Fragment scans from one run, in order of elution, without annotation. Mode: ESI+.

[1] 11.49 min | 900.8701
m/z: 559.5425, 601.5107, 601.5998, 602.5280, 603.5327, 603.6056, 615.6085, 627.5330, 629.6200, 643.6338, 883.7384, 883.7831, 883.8445, 897.9431
Height: 8, 100, 5, 3, 40, 8, 4, 2, 23, 2, 2, 10, 9, 2

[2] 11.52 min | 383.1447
m/z: 102.1288, 157.1003, 301.1407, 365.3264, 383.1456
Height: 2, 1, 100, 1, 10

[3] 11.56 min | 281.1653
m/z: 121.0258, 122.0304, 123.0331, 149.0223, 150.0252, 151.0272, 205.0864, 206.0872, 207.0900, 281.1649
Height: 3, 3, 2, 62, 82, 100, 4, 8, 19, 28

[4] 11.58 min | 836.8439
m/z: 184.0727, 493.4938, 507.5114, 521.5306, 535.5425, 549.5629, 563.5751, 577.5909, 591.6104, 605.6201, 619.6309, 651.5366, 819.8328, 836.8424
Height: 5, 7, 10, 11, 4, 8, 31, 31, 16, 2, 1, 15, 3, 100

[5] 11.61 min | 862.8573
m/z: 519.5129, 533.5285, 535.5432, 547.5447, 561.5594, 563.5776, 575.5789, 577.5923, 589.5908, 591.6079, 603.6104, 605.6204, 845.8391, 862.8602
Height: 11, 18, 1, 5, 1, 5, 4, 5, 8, 73, 4, 5, 3, 100

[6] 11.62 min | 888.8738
m/z: 533.5305, 545.5267, 547.5463, 559.5439, 561.5640, 575.5764, 589.5898, 591.6091, 603.6068, 617.6227, 631.6436, 871.8515, 871.9129, 888.8749
Height: 9, 4, 6, 2, 5, 1, 15, 3, 6, 48, 2, 4, 1, 100

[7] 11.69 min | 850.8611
m/z: 507.5104, 521.5292, 535.5419, 549.5641, 551.4996, 563.5764, 576.5078, 577.5178, 577.5909, 591.6031, 605.6216, 815.6545, 833.8299, 850.8553
Height: 10, 10, 12, 2, 10, 16, 1, 20, 35, 30, 7, 2, 2, 100

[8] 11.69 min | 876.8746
m/z: 533.5275, 535.5455, 547.5447, 561.5576, 577.5132, 577.5904, 589.5911, 591.6075, 603.5364, 603.6061, 605.6243, 617.6229, 859.8511, 876.8730
Height: 17, 4, 10, 8, 5, 19, 14, 10, 4, 13, 37, 6, 4, 100

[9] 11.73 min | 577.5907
m/z: 95.0880, 102.1347, 149.0256, 150.0222, 280.1576, 301.1446, 384.8899, 413.2606, 517.1638, 526.9042, 533.9435, 560.3851, 568.8618, 577.5878
Height: 3, 3, 2, 3, 3, 4, 2, 33, 7, 2, 3, 4, 3, 100

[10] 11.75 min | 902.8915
m/z: 533.5284, 547.5446, 559.5443, 561.5585, 575.5750, 589.5924, 601.5187, 603.5331, 603.6062, 605.5468, 617.6247, 631.6369, 885.8631, 902.8877
Height: 4, 5, 7, 7, 4, 3, 2, 16, 19, 2, 7, 35, 5, 100

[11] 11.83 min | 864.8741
m/z: 313.3080, 507.5124, 521.5289, 535.5452, 549.5613, 563.5762, 577.5920, 591.6067, 605.6220, 619.6382, 782.5616, 806.5743, 847.8517, 864.8765
Height: 1, 2, 12, 16, 10, 4, 19, 43, 20, 4, 1, 6, 2, 100

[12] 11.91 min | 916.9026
m/z: 533.5289, 547.5440, 559.5441, 561.5605, 573.5609, 575.5764, 587.5751, 589.5914, 603.6064, 617.6224, 631.6373, 645.6527, 899.8815, 916.9055
Height: 2, 2, 2, 6, 7, 6, 2, 4, 3, 22, 6, 21, 6, 100

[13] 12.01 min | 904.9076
m/z: 533.5289, 547.5452, 561.5609, 563.5756, 575.5744, 589.5905, 591.6063, 605.6226, 617.6220, 619.6399, 631.6385, 633.6530, 887.8827, 904.9070
Height: 3, 5, 29, 3, 12, 10, 2, 27, 6, 7, 5, 12, 5, 100

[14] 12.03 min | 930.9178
m/z: 559.5450, 561.5602, 573.5609, 575.5768, 587.5769, 589.5916, 601.5914, 603.6061, 617.6251, 631.6363, 645.6546, 659.6705, 913.8953, 930.9226
Height: 2, 5, 3, 6, 11, 8, 2, 3, 3, 20, 5, 10, 5, 100

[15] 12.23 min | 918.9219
m/z: 533.5287, 547.5459, 561.5602, 575.5766, 589.5923, 603.6084, 605.6245, 619.6376, 631.6401, 633.6561, 645.6549, 647.6712, 901.9003, 918.9241
Height: 2, 5, 9, 35, 12, 3, 2, 19, 3, 3, 2, 7, 5, 100

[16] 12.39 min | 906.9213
m/z: 327.3222, 521.5291, 535.5439, 549.5623, 563.5758, 577.5920, 591.6066, 605.6253, 619.6383, 633.6539, 647.6702, 889.8835, 889.9173, 906.9233
Height: 1, 2, 6, 11, 55, 9, 5, 2, 13, 9, 4, 1, 1, 100

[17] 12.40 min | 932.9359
m/z: 547.5478, 561.5618, 575.5770, 589.5919, 603.6105, 617.6225, 619.6378, 633.6546, 645.6586, 647.6678, 659.6685, 661.6887, 915.9170, 932.9399
Height: 2, 8, 11, 45, 5, 3, 2, 8, 2, 2, 1, 3, 5, 100

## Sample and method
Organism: Mus musculus
Sample: method: positive mode; genotype: wild type; material: tibialis anterior skeletal muscle
Data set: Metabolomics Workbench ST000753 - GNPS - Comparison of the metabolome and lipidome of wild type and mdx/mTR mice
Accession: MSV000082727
